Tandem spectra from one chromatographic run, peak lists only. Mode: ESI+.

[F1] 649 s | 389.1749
{387.3154, 100}, {369.3138, 98}, {369.3554, 90}, {97.0764, 78}, {344.9246, 75}, {352.0435, 75}, {115.0873, 73}, {220.2601, 73}, {316.1238, 71}, {155.0869, 70}

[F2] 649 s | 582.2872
{383.1750, 100}, {284.1107, 88}, {483.2258, 63}, {285.1113, 29}, {384.1904, 23}, {349.1700, 22}, {528.4855, 18}, {284.9182, 17}, {166.0849, 16}, {312.1516, 16}

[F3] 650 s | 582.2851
{284.1167, 100}, {483.2319, 96}, {383.1787, 67}, {285.1130, 42}, {484.2302, 34}, {384.1817, 23}, {477.7898, 23}, {349.1670, 22}, {482.2492, 19}, {216.9266, 19}

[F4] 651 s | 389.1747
{387.3243, 100}, {351.2944, 64}, {260.8568, 54}, {230.9448, 48}, {280.2316, 46}, {347.0693, 45}, {357.1533, 42}, {133.0962, 41}, {255.1629, 41}, {127.9122, 39}

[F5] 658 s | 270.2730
{259.1044, 100}, {222.7460, 98}, {174.0982, 96}, {229.0309, 95}, {211.9889, 93}, {231.0808, 91}, {181.8943, 82}, {252.2018, 82}, {112.9821, 78}, {171.1072, 76}

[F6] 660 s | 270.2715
{162.0951, 100}, {231.9315, 98}, {136.0143, 97}, {153.1277, 79}, {268.1950, 79}, {137.8194, 76}, {168.2004, 74}, {185.8806, 74}, {204.9111, 74}, {94.0684, 71}

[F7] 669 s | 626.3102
{527.2573, 100}, {427.2032, 58}, {528.2599, 25}, {568.2865, 25}, {328.1368, 20}, {581.1992, 18}, {428.2034, 16}, {409.2148, 14}, {369.1573, 12}, {411.2099, 11}

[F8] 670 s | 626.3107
{527.2607, 100}, {427.2020, 48}, {328.1419, 42}, {528.2642, 38}, {510.2709, 30}, {568.2670, 24}, {469.2141, 18}, {411.2124, 18}, {412.2074, 16}, {538.1984, 16}

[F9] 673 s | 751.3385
{746.0413, 100}, {116.0715, 67}, {741.6675, 46}, {745.6976, 41}, {586.2663, 38}, {746.3698, 37}, {747.0371, 35}, {131.0808, 33}, {217.1186, 32}, {747.3762, 32}

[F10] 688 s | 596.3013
{497.2421, 100}, {397.1925, 75}, {298.1267, 57}, {498.2463, 35}, {226.1064, 24}, {82.0882, 19}, {149.1001, 18}, {313.1542, 17}, {338.2979, 17}, {366.9070, 17}

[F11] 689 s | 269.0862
{209.0701, 100}, {237.0651, 80}, {181.0764, 73}, {255.0779, 55}, {221.0818, 41}, {227.0824, 39}, {269.0894, 35}, {200.8592, 30}, {154.0696, 29}, {210.0728, 29}

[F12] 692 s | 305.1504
{209.1609, 100}, {222.9269, 98}, {267.1820, 89}, {179.0303, 84}, {141.0744, 82}, {206.0122, 82}, {254.9207, 82}, {249.1383, 78}, {170.0459, 76}, {245.8957, 76}

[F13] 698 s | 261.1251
{259.1222, 100}, {201.0826, 64}, {146.9982, 60}, {189.8662, 60}, {150.9654, 57}, {213.9259, 57}, {234.0764, 57}, {255.0383, 57}, {205.9151, 53}, {201.0064, 52}

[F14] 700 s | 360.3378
{342.3387, 100}, {358.3235, 98}, {286.9785, 93}, {358.3611, 89}, {298.3047, 88}, {297.8147, 86}, {290.2923, 84}, {126.9840, 81}, {102.0915, 77}, {154.0824, 77}

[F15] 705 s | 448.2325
{405.2006, 100}, {285.2440, 55}, {406.2024, 53}, {164.0069, 44}, {120.9646, 36}, {194.9952, 28}, {286.2440, 25}, {213.0100, 22}, {430.2545, 21}, {229.2132, 20}

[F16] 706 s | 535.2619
{533.2626, 100}, {470.2158, 92}, {518.2768, 84}, {393.2577, 67}, {517.2572, 62}, {161.0729, 45}, {285.2372, 45}, {452.8842, 45}, {500.2129, 43}, {514.1531, 43}

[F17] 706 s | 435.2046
{297.2423, 100}, {298.2451, 14}, {135.1170, 7}, {139.1168, 7}, {322.0404, 6}, {393.1927, 6}, {123.1134, 6}, {69.0591, 6}, {167.1437, 6}, {266.2415, 6}

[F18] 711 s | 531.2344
{393.1388, 100}, {517.2582, 83}, {499.2669, 74}, {142.9531, 72}, {511.2930, 70}, {449.5148, 69}, {367.1751, 67}, {439.9865, 67}, {496.2036, 67}, {210.0718, 66}

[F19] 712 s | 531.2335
{514.2545, 100}, {513.2385, 99}, {393.1401, 76}, {517.2748, 74}, {377.1464, 62}, {389.0515, 62}, {496.2211, 59}, {107.0472, 58}, {510.2650, 55}, {516.2537, 52}

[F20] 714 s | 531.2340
{517.2597, 100}, {393.1340, 63}, {394.1400, 49}, {411.1438, 49}, {433.2068, 36}, {207.0590, 35}, {214.0335, 35}, {492.7307, 34}, {198.0822, 33}, {384.0540, 33}

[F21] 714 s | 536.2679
{536.2740, 100}, {533.2535, 99}, {534.2618, 51}, {517.2712, 44}, {518.2617, 41}, {468.0368, 24}, {392.2432, 22}, {189.0908, 22}, {273.3366, 21}, {311.1257, 20}

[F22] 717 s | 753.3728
{582.2941, 100}, {564.2878, 72}, {654.3246, 72}, {284.1115, 70}, {483.2283, 66}, {383.1849, 63}, {655.3203, 59}, {423.1988, 58}, {583.3127, 54}, {477.2800, 50}

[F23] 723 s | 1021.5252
{511.2789, 100}, {512.2861, 26}, {420.2148, 17}, {421.2132, 12}, {476.2515, 11}, {513.2967, 11}, {279.1749, 9}, {448.2575, 9}, {928.2141, 9}, {357.1824, 8}

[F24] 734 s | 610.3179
{511.2625, 100}, {411.2107, 86}, {312.1424, 48}, {412.2104, 28}, {512.2623, 25}, {349.1732, 16}, {240.1195, 12}, {313.1399, 10}, {513.2715, 9}, {222.1050, 7}

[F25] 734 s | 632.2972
{433.1909, 100}, {234.0652, 41}, {262.1024, 27}, {361.1437, 20}, {434.1890, 19}, {455.1917, 17}, {307.1473, 16}, {436.1914, 16}, {244.0866, 15}, {434.2357, 14}

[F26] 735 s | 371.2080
{270.2864, 100}, {129.0901, 63}, {67.0966, 39}, {252.7644, 30}, {156.1349, 30}, {112.1120, 28}, {305.1689, 28}, {334.9035, 28}, {264.1133, 27}, {130.0935, 27}

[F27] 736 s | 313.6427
{299.1936, 100}, {228.0828, 95}, {273.1132, 93}, {223.0934, 92}, {172.1287, 84}, {252.8752, 82}, {164.0675, 79}, {256.0916, 79}, {213.0855, 77}, {291.8815, 77}

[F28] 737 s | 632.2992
{433.1932, 100}, {262.0992, 46}, {434.1914, 27}, {263.1041, 26}, {217.1010, 26}, {437.1795, 22}, {371.1529, 20}, {234.0724, 16}, {257.9584, 16}, {328.1376, 15}

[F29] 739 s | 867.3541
{453.1675, 100}, {454.1706, 25}, {455.1642, 14}

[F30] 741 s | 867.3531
{453.1655, 100}, {454.1674, 17}, {455.1637, 16}, {456.1652, 4}

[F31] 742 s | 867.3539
{453.1682, 100}, {454.1698, 41}, {455.1650, 16}, {438.2031, 7}, {437.2016, 7}, {357.1748, 7}, {484.2428, 6}, {324.0684, 5}, {651.1125, 5}, {329.1367, 5}

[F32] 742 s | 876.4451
{299.2571, 100}, {440.2767, 53}, {441.2745, 13}, {300.2605, 11}, {437.1887, 10}, {462.2543, 6}, {216.0613, 5}, {438.1905, 4}, {268.2651, 3}, {463.2541, 3}

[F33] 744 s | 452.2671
{311.2558, 100}, {434.2669, 55}, {312.2589, 28}, {216.0674, 17}, {391.2198, 14}, {435.2721, 14}, {198.0512, 13}, {313.2600, 13}, {281.2567, 11}, {436.2760, 9}

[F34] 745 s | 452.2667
{311.2565, 100}, {434.2666, 42}, {312.2590, 28}, {391.2242, 16}, {435.2657, 12}, {216.0661, 11}, {213.1173, 11}, {313.2713, 9}, {149.1319, 8}, {280.2659, 8}

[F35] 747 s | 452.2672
{311.2555, 100}, {434.2614, 56}, {280.2572, 16}, {312.2636, 14}, {216.0629, 13}, {391.2209, 12}, {435.2603, 8}, {437.3560, 7}, {121.1032, 7}, {261.9055, 7}

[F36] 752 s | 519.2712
{502.2634, 100}, {501.2720, 91}, {207.0703, 52}, {241.1633, 50}, {487.1264, 50}, {516.2439, 50}, {206.0519, 46}, {215.0567, 45}, {250.1537, 45}, {315.1477, 45}

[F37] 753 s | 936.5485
{440.2761, 100}, {299.2570, 43}, {441.2758, 31}, {379.2194, 17}, {268.2624, 14}, {496.2492, 13}, {422.2582, 12}, {439.2885, 11}, {423.1900, 11}, {497.2500, 10}

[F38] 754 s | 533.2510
{533.2581, 100}, {515.2507, 19}, {488.2564, 11}, {516.2561, 9}, {517.2463, 5}, {518.2625, 4}, {488.1370, 4}, {211.1428, 4}, {335.2124, 4}, {435.2427, 4}

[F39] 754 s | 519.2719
{501.2683, 100}, {502.2702, 74}, {484.2344, 31}, {105.0730, 28}, {174.0346, 26}, {480.0486, 26}, {178.9608, 25}, {229.0934, 25}, {438.2501, 24}, {516.2436, 24}

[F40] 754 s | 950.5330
{440.2762, 100}, {299.2568, 36}, {441.2799, 23}, {300.2604, 10}, {422.2632, 7}, {442.2704, 6}, {268.2623, 6}, {462.2486, 6}, {452.2666, 3}, {946.5002, 3}

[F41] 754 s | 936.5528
{440.2715, 100}, {299.2553, 43}, {441.2769, 34}, {437.1822, 12}, {419.2166, 12}, {462.2571, 10}, {323.8996, 9}, {521.2711, 8}, {423.1843, 8}, {438.1834, 7}

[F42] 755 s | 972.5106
{462.2570, 100}, {419.2124, 34}, {463.2604, 21}, {299.2594, 17}, {420.2188, 15}, {401.2053, 10}, {533.2685, 10}, {484.2489, 8}, {440.2742, 7}, {217.8678, 6}

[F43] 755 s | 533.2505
{515.2507, 100}, {516.2573, 37}, {517.2626, 19}, {497.2293, 16}, {518.2444, 15}, {460.2134, 13}, {477.2400, 13}, {487.2541, 12}, {488.2559, 12}, {203.1167, 10}

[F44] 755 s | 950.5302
{440.2760, 100}, {299.2553, 30}, {441.2787, 22}, {422.2634, 10}, {437.1936, 9}, {300.2603, 9}, {379.2219, 7}, {442.2809, 4}, {268.2646, 4}, {438.1898, 4}

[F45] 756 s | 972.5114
{462.2575, 100}, {419.2168, 60}, {401.2007, 18}, {463.2607, 17}, {299.2555, 9}, {421.2183, 7}, {156.0525, 6}, {402.2000, 6}, {972.5212, 6}, {374.3139, 6}

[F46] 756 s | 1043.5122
{533.2585, 100}, {534.2632, 44}, {515.2481, 29}, {535.2687, 11}, {476.2404, 4}, {537.2422, 4}, {434.2260, 4}, {516.2667, 4}, {516.2333, 4}, {538.2484, 4}

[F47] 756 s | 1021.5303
{511.2763, 100}, {512.2800, 35}, {493.2659, 23}, {494.2720, 18}, {438.2267, 18}, {533.2567, 17}, {392.2216, 11}, {455.2425, 9}, {513.2893, 9}, {215.1763, 8}

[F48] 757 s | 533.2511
{515.2508, 100}, {516.2499, 40}, {478.2429, 39}, {460.2083, 30}, {408.2524, 28}, {365.0797, 26}, {517.2681, 22}, {204.0370, 20}, {434.2376, 20}, {499.2288, 20}

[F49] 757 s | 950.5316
{440.2762, 100}, {299.2572, 34}, {441.2768, 30}, {300.2593, 16}, {438.1931, 13}, {422.2660, 8}, {437.1945, 7}, {155.0083, 6}, {555.2454, 4}, {442.2865, 4}

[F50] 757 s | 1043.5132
{533.2601, 100}, {534.2625, 34}, {535.2704, 7}, {515.2488, 5}, {516.2661, 4}, {555.2321, 4}, {384.1982, 4}, {478.8723, 4}, {402.9251, 4}, {427.1013, 4}

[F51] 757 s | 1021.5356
{511.2802, 100}, {512.2798, 18}, {493.2685, 12}, {513.2920, 10}, {494.2756, 9}, {420.2109, 8}, {439.2323, 8}, {533.2569, 7}, {438.2233, 7}, {475.2584, 7}

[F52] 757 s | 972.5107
{462.2567, 100}, {419.2172, 47}, {463.2593, 35}, {420.2242, 26}, {401.2052, 20}, {421.2200, 13}, {533.2668, 10}, {534.2895, 9}, {534.2546, 8}, {420.6635, 8}

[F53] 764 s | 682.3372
{610.3281, 100}, {411.2116, 47}, {511.2613, 38}, {611.3309, 27}, {312.1413, 21}, {512.2622, 15}, {412.2120, 11}, {421.1935, 8}, {612.3427, 7}, {564.3184, 6}

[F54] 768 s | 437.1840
{299.2558, 100}, {422.2677, 24}, {268.2607, 22}, {379.2188, 16}, {290.0550, 13}, {390.4270, 12}, {267.7942, 11}, {158.9680, 11}, {187.0846, 11}, {301.1143, 11}

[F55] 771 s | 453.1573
{156.8795, 100}, {299.2585, 94}, {311.2570, 89}, {390.3878, 78}, {154.0850, 72}, {389.1422, 70}, {451.1917, 70}, {396.1784, 67}

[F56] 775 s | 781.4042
{582.2998, 100}, {682.3564, 56}, {592.3175, 32}, {263.2017, 31}, {483.2251, 31}, {584.7816, 30}, {520.2594, 29}, {494.2563, 26}, {218.1150, 24}, {416.2584, 24}

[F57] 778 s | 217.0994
{217.1030, 100}, {215.0950, 10}, {64.8880, 7}, {88.8795, 7}, {112.0278, 7}, {199.1034, 6}, {187.0185, 6}, {192.0309, 6}, {153.9144, 5}, {152.1441, 5}

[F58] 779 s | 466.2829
{325.2717, 100}, {448.2810, 31}, {326.2757, 23}, {216.0617, 9}, {449.2848, 7}, {294.2790, 7}, {405.2407, 6}, {198.0491, 6}, {406.2342, 5}, {450.2928, 4}

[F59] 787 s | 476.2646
{476.2703, 100}, {433.2321, 52}, {164.0069, 41}, {120.9640, 17}, {313.2793, 16}, {194.9932, 15}, {321.3316, 13}, {314.2793, 12}, {450.3160, 10}, {147.9843, 10}

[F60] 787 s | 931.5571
{466.2903, 100}, {325.2721, 23}, {467.2947, 14}, {326.2796, 12}, {294.2689, 10}, {216.0660, 10}, {448.2827, 10}, {295.2778, 7}, {226.9506, 6}, {198.0569, 6}

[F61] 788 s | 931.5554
{466.2902, 100}, {325.2718, 58}, {467.2949, 32}, {295.2847, 9}, {326.2721, 8}, {448.2939, 8}, {449.2963, 8}, {216.0681, 7}, {458.2193, 6}, {155.0150, 6}

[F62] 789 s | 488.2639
{445.2292, 100}, {325.2716, 48}, {427.2196, 44}, {195.0022, 22}, {446.2367, 16}, {326.2740, 15}, {176.9883, 13}, {428.2234, 9}, {470.2812, 8}, {121.1035, 8}

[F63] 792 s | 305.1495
{303.1401, 100}, {162.0848, 29}, {230.0800, 27}, {280.8744, 22}, {98.9010, 20}, {302.8332, 20}, {234.0764, 19}, {274.1172, 19}, {277.1375, 19}, {274.9219, 18}

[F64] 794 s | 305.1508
{303.1393, 100}, {223.2150, 29}, {249.0910, 25}, {202.0319, 23}, {131.0485, 22}, {113.9146, 21}, {193.0525, 21}, {108.0937, 20}, {261.9791, 20}, {264.0159, 20}

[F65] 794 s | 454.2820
{313.2724, 100}, {314.2741, 16}, {237.9534, 11}, {181.1081, 10}, {282.2825, 10}, {142.1757, 10}, {312.8201, 9}, {121.1052, 8}, {142.0262, 8}, {111.1152, 8}

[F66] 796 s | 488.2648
{445.2321, 100}, {325.2710, 55}, {446.2341, 31}, {195.0013, 28}, {427.2204, 27}, {326.2752, 22}, {120.9632, 9}, {197.0135, 9}, {447.2194, 8}, {169.0169, 8}

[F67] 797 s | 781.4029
{682.3481, 100}, {411.2076, 62}, {610.3316, 43}, {683.3521, 34}, {520.2574, 24}, {611.3353, 15}, {312.1447, 13}, {412.1939, 12}, {393.1981, 12}, {684.3614, 11}

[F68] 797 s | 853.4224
{781.4175, 100}, {782.4283, 45}, {582.2905, 29}, {510.2469, 29}, {148.1128, 24}, {321.1406, 20}, {412.2396, 20}, {245.9315, 19}, {511.2674, 19}, {656.8643, 18}

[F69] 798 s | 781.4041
{682.3513, 100}, {683.3603, 40}, {610.3298, 33}, {411.2068, 21}, {393.1981, 13}, {611.3377, 13}, {520.2625, 12}, {421.1958, 11}, {465.2309, 9}, {684.3567, 9}

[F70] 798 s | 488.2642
{445.2330, 100}, {427.2249, 51}, {325.2727, 46}, {446.2351, 41}, {326.2740, 28}, {365.2719, 28}, {428.2227, 23}, {164.0090, 21}, {120.9639, 19}, {195.0031, 19}

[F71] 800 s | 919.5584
{466.2934, 100}, {454.2907, 93}, {313.2731, 45}, {455.2896, 33}, {325.2715, 33}, {476.2756, 32}, {919.5661, 27}, {467.3011, 25}, {456.2831, 20}, {393.2362, 17}

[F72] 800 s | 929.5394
{476.2744, 100}, {433.2310, 64}, {477.2751, 32}, {415.2268, 15}, {454.2901, 11}, {313.2738, 10}, {434.2316, 9}, {478.2793, 8}, {416.2194, 8}, {302.0959, 5}

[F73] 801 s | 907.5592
{454.2930, 100}, {313.2737, 52}, {455.2957, 25}, {314.2773, 9}, {436.2828, 6}, {282.2799, 4}, {393.2395, 4}, {437.2834, 3}

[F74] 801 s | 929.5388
{476.2737, 100}, {433.2289, 56}, {477.2773, 27}, {434.2327, 13}, {415.2157, 10}, {313.2725, 9}, {454.2945, 7}, {478.2814, 6}, {455.2898, 6}, {416.2257, 4}

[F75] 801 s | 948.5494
{454.2913, 100}, {313.2727, 49}, {455.2997, 37}, {498.2545, 22}, {476.2738, 16}, {499.2542, 8}, {216.0669, 7}, {314.2737, 7}, {433.2291, 6}, {437.2004, 6}

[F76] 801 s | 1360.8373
{454.2932, 100}, {313.2737, 46}, {907.5761, 33}, {455.2945, 24}, {314.2711, 17}, {393.2343, 15}, {498.2516, 14}, {436.2808, 13}, {908.5748, 13}, {437.2857, 11}

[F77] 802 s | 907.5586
{454.2919, 100}, {313.2723, 51}, {455.2975, 30}, {314.2744, 12}, {436.2832, 12}, {393.2372, 8}, {282.2796, 7}, {394.2377, 5}, {456.3033, 5}, {315.2767, 4}

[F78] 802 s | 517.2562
{515.2919, 100}, {499.2514, 78}, {229.0793, 63}, {232.0774, 59}, {247.0040, 51}, {455.1539, 49}, {265.0850, 48}, {216.9471, 46}, {471.2549, 46}, {205.0596, 43}

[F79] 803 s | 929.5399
{476.2752, 100}, {433.2336, 43}, {477.2758, 21}, {434.2364, 14}, {415.2138, 11}, {313.2700, 10}, {416.2319, 10}, {479.2790, 7}, {483.1693, 7}, {478.2629, 7}

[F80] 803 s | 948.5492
{454.2924, 100}, {313.2734, 34}, {498.2535, 26}, {455.2982, 17}, {456.2993, 12}, {476.2720, 12}, {314.2781, 11}, {437.1942, 8}, {436.2772, 8}, {433.2322, 6}

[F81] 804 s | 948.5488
{454.2907, 100}, {455.2934, 34}, {313.2710, 27}, {498.2596, 26}, {314.2682, 12}, {436.2870, 12}, {437.2017, 11}, {540.2509, 10}, {943.9777, 8}, {147.8466, 8}

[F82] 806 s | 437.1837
{299.2563, 100}, {421.3564, 78}, {166.0901, 77}, {159.0431, 71}, {179.1847, 65}, {434.4547, 65}, {381.3323, 63}, {303.1153, 61}, {370.1669, 61}, {252.8654, 55}

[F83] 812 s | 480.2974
{339.2887, 100}, {340.2920, 31}, {477.2788, 12}, {341.2847, 10}, {308.2935, 10}, {421.3547, 7}, {341.2695, 6}, {461.4303, 6}, {321.3263, 6}, {478.2741, 5}

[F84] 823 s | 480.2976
{339.2885, 100}, {340.2924, 44}, {308.2921, 20}, {419.2548, 19}, {462.2978, 17}, {463.3008, 14}, {216.0601, 9}, {341.2919, 9}, {321.3264, 6}, {142.0271, 6}

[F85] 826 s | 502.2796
{459.2437, 100}, {339.2861, 96}, {441.2316, 71}, {460.2488, 53}, {195.0021, 51}, {340.2910, 46}, {145.9972, 28}, {442.2382, 25}, {398.6805, 13}, {379.2804, 13}

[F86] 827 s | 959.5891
{480.3046, 100}, {339.2901, 45}, {959.5997, 40}, {481.3082, 24}, {340.2899, 22}, {462.2957, 16}, {254.2879, 10}, {308.2914, 10}, {533.8422, 10}, {463.2853, 8}

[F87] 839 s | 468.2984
{327.2886, 100}, {450.2970, 21}, {328.2914, 15}, {216.0626, 8}, {296.2935, 8}, {407.2560, 7}, {451.2983, 5}, {329.2948, 3}

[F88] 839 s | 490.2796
{447.2455, 100}, {327.2861, 59}, {429.2339, 46}, {448.2504, 37}, {195.0022, 21}, {120.9643, 19}, {367.2823, 18}, {449.2616, 18}, {328.2914, 17}, {177.9932, 9}

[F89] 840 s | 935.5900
{468.3077, 100}, {327.2876, 76}, {469.3048, 48}, {935.5891, 21}, {328.2916, 17}, {470.3095, 11}, {450.2986, 10}, {407.2468, 9}, {554.1578, 9}, {216.0670, 8}

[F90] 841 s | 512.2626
{451.2183, 100}, {167.9789, 60}, {124.9342, 34}, {495.2914, 25}, {329.1335, 24}, {494.2593, 24}, {438.2240, 23}, {265.1030, 23}, {94.1070, 22}, {123.1113, 22}

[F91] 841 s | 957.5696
{490.2892, 100}, {447.2475, 46}, {491.2906, 29}, {448.2530, 26}, {327.2891, 9}, {429.2361, 9}, {492.2901, 8}, {430.2406, 8}, {953.5143, 7}, {952.4973, 6}

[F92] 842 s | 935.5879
{468.3072, 100}, {327.2888, 35}, {469.3116, 22}, {328.2965, 12}, {470.3094, 8}, {450.2957, 6}, {296.2979, 5}, {451.2992, 4}, {446.0864, 4}, {407.2582, 4}

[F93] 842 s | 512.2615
{451.2183, 100}, {493.2566, 58}, {422.2295, 56}, {493.2922, 35}, {452.2261, 31}, {469.2322, 25}, {261.1878, 24}, {185.9845, 23}, {476.2940, 22}, {200.0568, 22}

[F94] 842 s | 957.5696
{490.2911, 100}, {447.2452, 42}, {491.2898, 25}, {429.2314, 16}, {448.2514, 15}, {512.2752, 10}, {492.2826, 8}, {321.2303, 7}, {414.9403, 7}, {468.3072, 7}

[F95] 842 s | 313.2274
{313.2320, 100}, {296.2952, 9}, {121.0989, 8}, {155.0699, 8}, {272.1768, 8}, {277.0616, 8}, {243.1246, 7}, {76.0090, 7}, {133.1053, 7}, {228.8080, 7}

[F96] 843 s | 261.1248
{225.2119, 100}, {126.0904, 93}

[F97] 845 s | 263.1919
{261.1275, 100}, {247.0587, 6}, {133.1463, 6}, {192.2376, 5}, {191.2289, 5}, {137.9312, 4}, {123.0890, 4}, {142.1686, 4}

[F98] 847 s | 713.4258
{448.1658, 100}, {648.2457, 100}, {580.2612, 91}, {261.1236, 82}, {167.9896, 77}, {316.1530, 75}, {427.2094, 75}, {512.2662, 68}, {468.3136, 65}, {158.9657, 62}

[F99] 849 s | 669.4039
{669.4138, 100}, {571.2297, 12}, {166.0542, 11}, {283.8039, 11}, {351.2449, 11}, {480.3094, 9}, {532.9793, 9}, {217.0814, 9}, {586.7853, 9}, {231.1105, 9}

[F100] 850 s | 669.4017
{121.0703, 100}, {475.4035, 100}, {226.9510, 94}, {243.1258, 94}, {129.9823, 91}, {525.4614, 91}, {288.1800, 89}, {557.2783, 89}, {315.1730, 87}, {351.1184, 87}

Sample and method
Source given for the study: Microbial and fungal isolates from lichen
MS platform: maXis
Material: agar culture extract
Data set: Lichen isolates
Repository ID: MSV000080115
